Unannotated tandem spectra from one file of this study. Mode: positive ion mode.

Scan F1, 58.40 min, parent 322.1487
#ProductMz,Abundance
305.1000,0.73
306.1116,0.16
322.1487,1.00
